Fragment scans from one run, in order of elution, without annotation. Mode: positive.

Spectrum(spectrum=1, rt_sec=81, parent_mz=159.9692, mass=[89.038, 105.071, 116.050, 122.950, 144.045, 145.047], h=[13, 5, 27, 6, 100, 5])

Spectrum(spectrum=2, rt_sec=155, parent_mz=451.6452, mass=[97.029, 130.050, 168.067, 196.059, 204.089, 205.091], h=[10, 4, 5, 4, 100, 10])

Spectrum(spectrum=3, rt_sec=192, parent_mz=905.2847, mass=[81.158, 622.045, 903.282, 905.283], h=[3, 3, 3, 100])

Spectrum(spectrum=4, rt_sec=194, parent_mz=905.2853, mass=[477.265, 788.244, 903.269, 905.286], h=[4, 4, 18, 100])

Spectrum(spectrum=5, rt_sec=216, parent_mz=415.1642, mass=[153.023, 189.045, 209.049, 227.060, 228.065, 245.071, 246.075, 261.040, 263.082, 264.087, 281.091, 387.075, 413.223, 415.166], h=[6, 7, 21, 52, 13, 100, 9, 5, 72, 14, 4, 6, 4, 7])

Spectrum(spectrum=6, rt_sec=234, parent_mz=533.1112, mass=[123.046, 225.046, 277.096, 326.122, 333.064, 334.066, 383.186, 385.051, 448.279, 471.116, 489.126, 490.127, 530.256, 533.112], h=[4, 4, 6, 5, 100, 14, 6, 8, 4, 7, 15, 8, 6, 7])

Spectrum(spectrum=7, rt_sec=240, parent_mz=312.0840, mass=[92.050, 108.045, 141.055, 154.062, 155.069, 156.012, 156.078, 157.014, 157.080, 173.061, 218.025, 230.079, 245.104], h=[12, 35, 6, 8, 7, 33, 100, 4, 9, 9, 9, 5, 11])

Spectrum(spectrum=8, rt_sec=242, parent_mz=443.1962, mass=[131.086, 136.063, 140.073, 142.122, 144.104, 160.096, 170.115, 183.066, 184.133, 193.084, 223.065, 237.109, 241.076, 247.089, 259.085, 260.085, 277.097, 278.099, 302.197, 315.134, 319.140, 353.201, 425.181, 426.279, 440.236, 440.281, 441.243, 441.295], h=[6, 7, 8, 6, 6, 15, 9, 7, 6, 6, 14, 11, 60, 6, 88, 8, 100, 20, 17, 24, 7, 6, 6, 7, 8, 8, 12, 7])

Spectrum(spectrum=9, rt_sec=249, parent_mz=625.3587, mass=[477.990, 540.007, 558.017, 622.029, 623.032], h=[5, 14, 5, 100, 26])

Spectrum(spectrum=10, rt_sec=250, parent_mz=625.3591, mass=[468.251, 477.989, 540.006, 622.029, 623.032], h=[4, 5, 11, 100, 26])

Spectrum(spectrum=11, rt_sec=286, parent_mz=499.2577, mass=[125.060, 133.102, 173.135, 231.090, 251.097, 269.107, 270.112, 271.119, 287.117, 288.120, 305.128, 306.129, 323.137, 386.277, 497.253, 499.255], h=[4, 6, 5, 5, 5, 46, 6, 4, 72, 13, 100, 11, 12, 5, 6, 15])

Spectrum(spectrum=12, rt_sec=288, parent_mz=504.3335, mass=[123.042, 136.049, 151.074, 151.111, 161.097, 167.075, 169.080, 229.158, 255.117, 275.164, 281.203, 305.128, 363.148, 386.270, 387.268, 388.272, 404.282, 485.374, 501.244, 502.319, 504.333], h=[4, 3, 3, 3, 4, 2, 3, 3, 3, 2, 2, 3, 2, 6, 2, 2, 8, 2, 2, 6, 100])

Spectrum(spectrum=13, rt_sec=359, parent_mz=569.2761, mass=[122.064, 123.046, 125.057, 128.067, 133.103, 137.099, 158.082, 179.068, 181.084, 193.087, 197.080, 209.077, 231.050, 293.132, 295.145, 299.260, 311.142, 323.147, 509.258, 541.272, 566.374, 567.263, 567.326, 569.276], h=[4, 11, 4, 5, 4, 4, 6, 5, 5, 5, 6, 4, 4, 4, 6, 8, 8, 10, 7, 7, 4, 13, 6, 100])

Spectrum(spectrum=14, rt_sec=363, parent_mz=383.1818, mass=[81.071, 121.064, 123.043, 135.084, 137.059, 139.009, 143.087, 161.134, 177.089, 179.071, 181.084, 209.079, 213.047, 237.111, 253.108, 255.123, 287.203, 381.245, 383.185], h=[6, 4, 5, 4, 4, 6, 5, 4, 4, 6, 6, 12, 5, 8, 4, 9, 5, 11, 100])

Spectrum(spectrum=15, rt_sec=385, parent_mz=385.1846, mass=[95.085, 123.042, 133.065, 134.068, 138.068, 163.112, 173.093, 195.101, 197.080, 209.082, 237.109, 253.069, 255.118, 383.183], h=[9, 9, 100, 20, 5, 5, 5, 6, 7, 5, 12, 5, 10, 5])

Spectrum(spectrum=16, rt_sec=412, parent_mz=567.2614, mass=[121.099, 123.044, 123.079, 171.030, 225.073, 233.114, 237.112, 249.111, 251.128, 267.126, 309.165, 311.154, 357.241, 435.227, 480.215, 522.281, 523.237, 523.270, 524.279, 525.284, 538.256, 539.261, 543.297, 549.246, 551.259, 565.247, 565.332, 567.260], h=[3, 2, 3, 3, 2, 3, 3, 2, 3, 4, 3, 3, 3, 3, 2, 3, 3, 5, 7, 2, 3, 6, 2, 3, 3, 58, 3, 100])

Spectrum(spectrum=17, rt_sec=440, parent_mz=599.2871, mass=[123.042, 181.083, 197.077, 209.076, 238.118, 295.150, 311.153, 343.218, 470.144, 482.265, 483.274, 497.162, 505.257, 523.274, 555.300, 556.297, 557.318, 567.268, 569.186, 571.191, 572.189, 573.197, 581.275, 597.194, 597.278, 597.311, 597.379, 599.290], h=[7, 9, 9, 7, 6, 15, 7, 7, 6, 7, 7, 8, 22, 8, 100, 49, 13, 10, 21, 19, 6, 8, 7, 12, 6, 6, 8, 48])

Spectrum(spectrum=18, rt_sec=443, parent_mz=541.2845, mass=[97.067, 123.041, 137.059, 165.060, 173.097, 181.083, 191.031, 197.080, 200.951, 217.084, 225.074, 237.112, 251.126, 253.107, 282.286, 295.150, 297.130, 349.218, 423.240, 465.219, 479.223, 494.267, 497.237, 497.286, 511.258, 538.254, 539.254, 541.279], h=[3, 8, 4, 3, 3, 6, 4, 3, 3, 4, 3, 5, 7, 4, 3, 3, 4, 4, 4, 11, 3, 3, 4, 4, 4, 29, 17, 100])

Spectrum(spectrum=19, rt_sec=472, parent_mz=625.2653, mass=[477.989, 538.259, 540.007, 540.274, 558.015, 565.247, 567.262, 622.029, 623.033, 625.266], h=[6, 6, 14, 5, 5, 4, 5, 100, 33, 10])

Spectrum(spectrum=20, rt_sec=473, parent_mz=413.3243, mass=[123.042, 137.060, 138.064, 165.054, 197.080, 209.079, 223.095, 239.090, 253.136, 255.085, 265.106, 279.157, 281.134, 313.208, 331.215, 363.178, 413.324], h=[14, 9, 6, 7, 8, 18, 10, 7, 5, 6, 5, 6, 9, 5, 17, 5, 100])

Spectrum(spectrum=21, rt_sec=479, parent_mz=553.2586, mass=[123.042, 137.055, 177.090, 179.067, 181.085, 193.086, 221.114, 235.129, 237.110, 251.138, 253.103, 253.146, 255.127, 263.132, 267.120, 295.153, 309.171, 319.183, 323.151, 367.171, 393.216, 419.183, 478.260, 495.250, 550.628, 551.265, 551.636, 553.255], h=[12, 4, 5, 4, 10, 5, 4, 3, 10, 4, 4, 5, 5, 5, 5, 8, 4, 4, 3, 4, 5, 11, 4, 3, 10, 44, 7, 100])

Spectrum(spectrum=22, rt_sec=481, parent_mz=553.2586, mass=[99.047, 123.119, 137.056, 171.119, 179.071, 181.086, 195.094, 197.076, 209.079, 211.092, 223.096, 225.111, 235.133, 237.112, 251.127, 293.168, 295.107, 323.148, 381.177, 515.329, 523.277, 550.633, 551.264, 551.345, 551.630, 553.255], h=[5, 6, 6, 5, 8, 13, 6, 8, 15, 9, 8, 6, 8, 17, 12, 5, 6, 8, 6, 5, 7, 15, 45, 8, 9, 100])

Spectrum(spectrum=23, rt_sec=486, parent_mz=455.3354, mass=[95.091, 111.081, 119.088, 121.060, 123.041, 123.075, 137.057, 149.095, 163.075, 165.053, 179.070, 179.105, 181.085, 182.090, 193.078, 205.088, 209.078, 225.074, 237.111, 267.117, 293.135, 295.143, 296.150, 323.148, 365.195, 437.225, 453.197, 455.333], h=[4, 4, 4, 9, 7, 4, 7, 4, 6, 11, 5, 4, 5, 6, 7, 4, 6, 5, 8, 8, 4, 5, 4, 3, 6, 4, 4, 100])

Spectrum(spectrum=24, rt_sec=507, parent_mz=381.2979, mass=[121.064, 123.043, 149.014, 179.070, 193.085, 195.102, 209.080, 211.092, 223.051, 223.095, 235.092, 235.131, 237.111, 251.092, 255.123, 261.114, 267.122, 293.171, 295.153, 321.169, 323.150, 323.183, 341.237, 342.239, 359.252, 360.252, 379.213, 381.296], h=[14, 34, 21, 19, 15, 18, 30, 9, 8, 18, 8, 14, 34, 9, 8, 10, 16, 12, 11, 12, 8, 12, 13, 9, 10, 12, 13, 100])

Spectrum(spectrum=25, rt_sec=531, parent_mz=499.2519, mass=[123.043, 137.058, 177.089, 179.068, 179.106, 181.083, 193.083, 195.101, 197.079, 209.077, 211.096, 223.096, 235.131, 237.110, 251.126, 253.141, 255.121, 279.120, 293.137, 293.176, 295.150, 309.167, 311.150, 325.163, 353.202, 369.189, 497.274, 499.257], h=[100, 44, 19, 34, 20, 54, 34, 45, 40, 46, 23, 43, 46, 82, 38, 17, 47, 17, 17, 19, 38, 29, 24, 20, 17, 23, 39, 17])

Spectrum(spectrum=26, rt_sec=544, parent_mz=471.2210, mass=[121.061, 123.042, 137.058, 165.054, 177.086, 179.107, 181.049, 181.083, 183.064, 184.892, 193.083, 197.075, 207.100, 209.077, 211.100, 221.115, 223.094, 237.111, 249.069, 267.117, 281.136, 305.132, 306.131, 325.156, 361.193, 362.198, 417.254, 469.272], h=[5, 29, 10, 8, 7, 6, 5, 13, 6, 7, 9, 8, 9, 24, 6, 5, 9, 15, 30, 7, 13, 68, 9, 9, 100, 13, 33, 8])

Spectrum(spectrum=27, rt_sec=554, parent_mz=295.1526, mass=[90.977, 93.072, 121.100, 123.041, 123.082, 165.053, 179.068, 180.072, 181.081, 195.100, 223.097, 235.093, 235.129, 237.108, 238.115, 293.138, 293.172, 295.150], h=[13, 6, 6, 19, 6, 5, 82, 7, 8, 45, 7, 23, 10, 100, 11, 23, 10, 34])

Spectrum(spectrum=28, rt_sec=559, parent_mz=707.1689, mass=[123.042, 125.021, 137.060, 179.105, 181.083, 193.085, 197.079, 209.080, 211.096, 223.089, 237.110, 253.105, 255.121, 271.114, 283.120, 295.152, 309.166, 311.145, 329.155, 337.162, 357.069, 365.187, 385.180, 397.178, 403.191, 459.212, 705.396, 707.167], h=[5, 3, 4, 3, 6, 6, 7, 4, 3, 3, 8, 4, 3, 4, 4, 8, 3, 5, 7, 3, 5, 4, 3, 4, 3, 3, 4, 100])

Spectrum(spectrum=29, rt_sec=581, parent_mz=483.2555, mass=[123.044, 137.058, 165.051, 179.070, 179.105, 181.085, 183.065, 193.085, 195.101, 197.078, 209.076, 209.114, 221.117, 223.094, 235.131, 237.110, 239.128, 251.125, 253.106, 293.137, 293.170, 295.153, 309.170, 311.149, 351.181, 353.198, 481.248, 483.253], h=[79, 31, 19, 33, 22, 44, 18, 28, 44, 16, 25, 24, 20, 20, 26, 100, 19, 20, 20, 16, 18, 51, 23, 27, 17, 16, 30, 37])

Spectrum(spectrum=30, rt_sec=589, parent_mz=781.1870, mass=[123.042, 137.059, 179.071, 181.082, 193.085, 195.097, 197.077, 209.076, 211.094, 216.924, 223.062, 223.093, 237.110, 251.128, 255.119, 295.152, 297.133, 325.167, 343.184, 351.180, 355.073, 357.075, 365.192, 381.186, 385.180, 425.221, 437.218, 781.187], h=[5, 3, 3, 6, 4, 4, 4, 5, 4, 5, 3, 5, 5, 4, 4, 5, 3, 3, 3, 3, 3, 3, 3, 4, 3, 4, 4, 100])

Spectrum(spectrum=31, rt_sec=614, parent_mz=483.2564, mass=[121.064, 123.042, 137.059, 177.088, 179.069, 179.104, 181.084, 193.085, 195.100, 197.075, 209.079, 223.096, 235.131, 237.110, 238.113, 251.128, 253.142, 255.119, 277.141, 293.135, 293.170, 295.152, 311.147, 351.179, 353.194, 481.235, 481.273, 483.254], h=[17, 57, 19, 30, 38, 18, 59, 26, 50, 17, 29, 19, 31, 100, 14, 26, 26, 16, 14, 20, 17, 51, 14, 18, 25, 14, 26, 40])

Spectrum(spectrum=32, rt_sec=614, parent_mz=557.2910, mass=[123.043, 124.048, 137.058, 158.965, 179.069, 179.105, 181.085, 183.061, 193.084, 195.099, 197.080, 209.078, 211.093, 221.115, 223.095, 235.132, 237.111, 251.124, 253.103, 255.123, 295.152, 309.170, 311.148, 329.154, 427.233, 555.277, 555.309, 557.297], h=[100, 18, 31, 24, 19, 23, 84, 22, 50, 66, 30, 30, 30, 23, 33, 21, 64, 35, 30, 29, 74, 24, 48, 21, 27, 21, 25, 32])

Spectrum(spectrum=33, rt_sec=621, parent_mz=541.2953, mass=[123.042, 137.058, 163.074, 177.089, 179.068, 181.085, 193.086, 195.101, 197.081, 207.103, 209.075, 223.094, 235.130, 237.110, 239.090, 239.125, 251.090, 251.125, 265.108, 267.117, 283.115, 295.152, 335.183, 351.182, 353.192, 409.220, 539.287, 541.296], h=[100, 21, 18, 16, 24, 68, 25, 45, 17, 14, 24, 25, 19, 90, 17, 14, 15, 42, 13, 15, 18, 61, 16, 19, 24, 14, 18, 29])

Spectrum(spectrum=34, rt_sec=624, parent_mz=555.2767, mass=[121.062, 123.043, 137.059, 177.091, 179.067, 181.084, 193.083, 195.097, 197.078, 209.076, 223.093, 235.131, 237.110, 249.145, 251.126, 253.104, 253.141, 277.139, 293.139, 295.151, 307.154, 309.167, 311.146, 325.165, 367.171, 552.632, 553.294, 555.278], h=[23, 76, 49, 18, 40, 65, 40, 56, 37, 24, 35, 37, 100, 18, 45, 20, 20, 22, 31, 70, 20, 27, 34, 21, 23, 23, 28, 30])

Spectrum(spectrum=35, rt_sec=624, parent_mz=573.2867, mass=[123.043, 137.058, 163.074, 181.085, 193.084, 195.099, 197.079, 211.095, 223.096, 237.108, 251.089, 251.131, 253.104, 253.143, 255.121, 267.121, 269.138, 281.137, 293.136, 295.150, 309.164, 311.146, 311.185, 313.159, 329.157, 369.185, 571.301, 571.495], h=[100, 38, 19, 68, 28, 34, 39, 21, 23, 52, 17, 22, 21, 19, 35, 22, 18, 20, 16, 31, 18, 33, 18, 19, 30, 19, 22, 27])

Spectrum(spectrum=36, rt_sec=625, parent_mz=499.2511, mass=[123.042, 137.058, 158.964, 163.076, 177.089, 179.068, 179.105, 181.083, 183.065, 193.086, 195.099, 197.079, 209.078, 221.114, 223.095, 235.130, 237.111, 251.126, 253.139, 255.121, 267.119, 293.138, 295.152, 309.169, 351.179, 369.188, 497.272, 499.249], h=[100, 48, 33, 18, 17, 34, 17, 52, 24, 23, 62, 42, 29, 18, 29, 39, 74, 50, 19, 29, 22, 22, 50, 24, 26, 35, 37, 32])

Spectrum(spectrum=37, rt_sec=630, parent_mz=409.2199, mass=[123.043, 137.059, 177.090, 179.068, 179.105, 181.086, 183.063, 191.067, 195.098, 209.080, 221.117, 223.096, 235.095, 235.130, 237.112, 238.114, 249.115, 251.125, 277.141, 279.153, 291.157, 293.134, 295.152, 349.162, 349.196, 351.179, 407.202, 409.225], h=[38, 11, 17, 63, 23, 10, 10, 9, 23, 11, 15, 27, 10, 10, 100, 11, 12, 12, 15, 13, 13, 14, 14, 15, 25, 21, 21, 42])

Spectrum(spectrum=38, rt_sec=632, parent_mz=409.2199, mass=[123.042, 138.066, 163.072, 177.089, 179.068, 179.105, 181.085, 193.085, 195.101, 209.080, 221.113, 223.095, 235.132, 237.110, 238.114, 249.109, 251.127, 267.122, 277.144, 291.159, 293.137, 295.155, 349.165, 349.202, 351.178, 407.202, 407.236, 409.220], h=[31, 12, 9, 19, 55, 28, 9, 14, 20, 16, 11, 25, 10, 100, 14, 10, 12, 10, 10, 16, 16, 18, 14, 15, 36, 19, 15, 40])

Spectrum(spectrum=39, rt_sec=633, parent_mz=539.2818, mass=[123.042, 137.057, 177.090, 179.069, 181.084, 193.085, 195.099, 197.081, 209.077, 221.115, 223.093, 235.133, 237.110, 251.123, 253.141, 277.141, 282.278, 293.141, 293.171, 295.154, 309.165, 335.186, 351.176, 353.193, 369.191, 537.267, 537.305, 539.279], h=[92, 34, 29, 49, 50, 43, 60, 29, 29, 22, 22, 34, 100, 24, 22, 29, 24, 23, 28, 79, 28, 22, 28, 23, 23, 29, 29, 37])

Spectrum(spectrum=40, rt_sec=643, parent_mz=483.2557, mass=[121.064, 123.042, 137.059, 163.072, 165.053, 177.089, 179.068, 181.084, 193.086, 195.101, 197.080, 209.079, 221.117, 223.092, 235.131, 237.111, 251.126, 253.143, 255.123, 293.175, 295.153, 309.167, 311.146, 351.178, 353.194, 481.246, 481.275, 483.255], h=[16, 88, 24, 18, 20, 20, 36, 45, 26, 38, 18, 25, 16, 22, 22, 100, 20, 17, 17, 18, 62, 17, 22, 23, 20, 24, 32, 31])

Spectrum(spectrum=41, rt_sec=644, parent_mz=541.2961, mass=[123.042, 137.058, 163.073, 177.092, 179.068, 181.085, 193.085, 195.099, 197.077, 200.954, 207.100, 209.080, 223.093, 235.130, 237.110, 251.128, 253.147, 267.121, 271.114, 293.137, 295.153, 297.133, 311.150, 351.177, 353.194, 539.283, 539.327, 541.292], h=[66, 18, 18, 19, 22, 69, 33, 36, 25, 24, 21, 36, 37, 32, 100, 32, 21, 27, 18, 29, 53, 18, 28, 31, 21, 33, 22, 34])

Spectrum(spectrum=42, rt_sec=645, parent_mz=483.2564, mass=[121.062, 123.042, 137.059, 163.074, 177.089, 179.068, 179.105, 181.085, 193.085, 195.099, 197.078, 209.080, 209.116, 221.115, 223.094, 235.132, 237.111, 238.115, 251.125, 253.142, 255.121, 277.143, 295.152, 311.147, 351.175, 353.190, 481.245, 483.255], h=[22, 81, 32, 23, 23, 35, 19, 52, 31, 36, 22, 34, 18, 22, 18, 34, 100, 21, 24, 22, 19, 17, 73, 21, 22, 20, 31, 44])

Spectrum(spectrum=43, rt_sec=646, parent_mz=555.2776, mass=[90.978, 123.043, 137.059, 163.075, 177.089, 179.067, 181.084, 193.085, 195.100, 197.079, 209.079, 216.922, 223.094, 237.110, 251.126, 253.107, 255.122, 267.122, 269.136, 277.142, 293.137, 295.152, 309.132, 309.166, 311.147, 329.157, 553.294, 555.284], h=[18, 50, 42, 18, 19, 24, 73, 18, 50, 58, 28, 19, 28, 100, 36, 20, 24, 29, 18, 20, 23, 45, 18, 20, 29, 19, 20, 25])

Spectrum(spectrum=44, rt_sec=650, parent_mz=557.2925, mass=[123.043, 137.058, 179.067, 179.103, 181.083, 193.085, 195.099, 197.078, 209.080, 216.924, 223.093, 226.951, 237.109, 239.125, 251.127, 253.105, 255.123, 293.136, 295.152, 309.129, 311.145, 313.161, 351.177, 369.186, 425.218, 555.271, 555.316, 557.292], h=[97, 51, 24, 22, 63, 23, 78, 66, 27, 24, 23, 41, 100, 20, 49, 21, 50, 29, 69, 22, 33, 23, 26, 29, 21, 29, 25, 41])

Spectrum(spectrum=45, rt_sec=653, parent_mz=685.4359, mass=[123.042, 137.058, 158.965, 179.068, 181.085, 193.084, 195.101, 197.080, 209.078, 211.096, 216.923, 223.097, 226.953, 235.129, 237.110, 251.125, 253.143, 255.120, 295.153, 323.148, 325.162, 329.157, 369.190, 381.190, 385.180, 683.350, 683.438, 685.435], h=[5, 3, 2, 3, 4, 2, 4, 3, 3, 2, 2, 2, 2, 2, 5, 3, 2, 5, 4, 2, 2, 3, 4, 2, 2, 2, 2, 100])

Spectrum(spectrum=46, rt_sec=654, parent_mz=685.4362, mass=[123.043, 137.057, 158.966, 181.084, 183.063, 193.082, 195.100, 197.079, 209.080, 211.093, 216.922, 226.951, 237.110, 255.119, 293.137, 295.151, 311.146, 323.146, 325.161, 329.159, 341.159, 353.195, 369.190, 381.192, 385.180, 397.183, 683.431, 685.436], h=[3, 2, 1, 2, 1, 1, 2, 2, 2, 1, 1, 1, 4, 2, 1, 2, 2, 1, 2, 2, 1, 1, 1, 1, 2, 1, 1, 100])

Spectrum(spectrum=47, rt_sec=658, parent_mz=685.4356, mass=[123.042, 137.057, 179.067, 181.085, 195.099, 197.077, 209.080, 216.923, 223.095, 226.953, 237.112, 255.119, 295.152, 323.150, 325.163, 369.189, 381.189, 385.183, 399.197, 685.436], h=[1, 1, 1, 1, 1, 1, 1, 1, 1, 1, 1, 1, 1, 1, 1, 1, 1, 1, 1, 100])

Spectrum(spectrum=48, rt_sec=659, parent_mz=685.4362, mass=[123.043, 137.059, 179.068, 179.106, 181.083, 193.087, 195.100, 197.077, 205.045, 209.079, 211.093, 226.953, 237.110, 251.124, 253.104, 255.118, 267.121, 295.153, 309.134, 311.148, 323.145, 325.163, 329.160, 341.158, 369.191, 381.189, 385.187, 685.436], h=[1, 1, 1, 1, 1, 1, 1, 1, 1, 1, 1, 1, 1, 1, 1, 1, 1, 1, 1, 1, 1, 1, 1, 1, 1, 1, 1, 100])

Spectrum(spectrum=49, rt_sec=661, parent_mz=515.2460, mass=[123.042, 137.058, 138.066, 179.069, 179.104, 181.085, 183.064, 193.086, 195.100, 197.079, 209.075, 211.092, 235.129, 237.112, 237.150, 238.116, 251.125, 253.107, 253.145, 255.122, 267.123, 269.134, 271.114, 295.152, 309.166, 311.147, 325.165, 513.266], h=[100, 44, 16, 40, 22, 74, 22, 41, 50, 53, 22, 19, 18, 78, 17, 18, 31, 20, 15, 20, 24, 27, 18, 30, 17, 35, 33, 21])

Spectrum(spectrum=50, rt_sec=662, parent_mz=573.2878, mass=[123.043, 137.058, 177.089, 179.069, 181.085, 193.084, 195.100, 197.080, 209.079, 211.093, 221.117, 235.129, 237.112, 251.124, 253.139, 255.121, 265.107, 267.122, 269.136, 295.153, 311.147, 313.163, 329.157, 351.177, 369.187, 383.206, 571.278, 573.295], h=[100, 41, 13, 17, 63, 36, 39, 49, 20, 29, 16, 18, 73, 24, 19, 23, 20, 15, 14, 47, 36, 22, 36, 16, 21, 16, 17, 30])

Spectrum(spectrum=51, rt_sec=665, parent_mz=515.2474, mass=[123.042, 137.057, 163.073, 165.054, 177.090, 179.067, 179.105, 181.083, 193.085, 195.100, 197.080, 209.078, 211.095, 223.096, 235.132, 237.110, 238.115, 251.122, 253.104, 253.143, 255.120, 267.122, 269.139, 295.153, 309.131, 311.148, 325.167, 513.267], h=[100, 48, 17, 25, 19, 19, 15, 61, 44, 39, 54, 37, 28, 25, 28, 75, 17, 31, 19, 25, 35, 26, 22, 27, 15, 34, 23, 22])

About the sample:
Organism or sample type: Rhinoceros unicornis
Mass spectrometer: maXis
Study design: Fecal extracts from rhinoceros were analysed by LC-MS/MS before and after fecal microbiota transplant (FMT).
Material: feces
Extract: methanol
Method: maXis C18 UHPLC positive
Study: SD Zoo - Rhino FMT - Maxis
Keywords: Rhino, fecal
Accession: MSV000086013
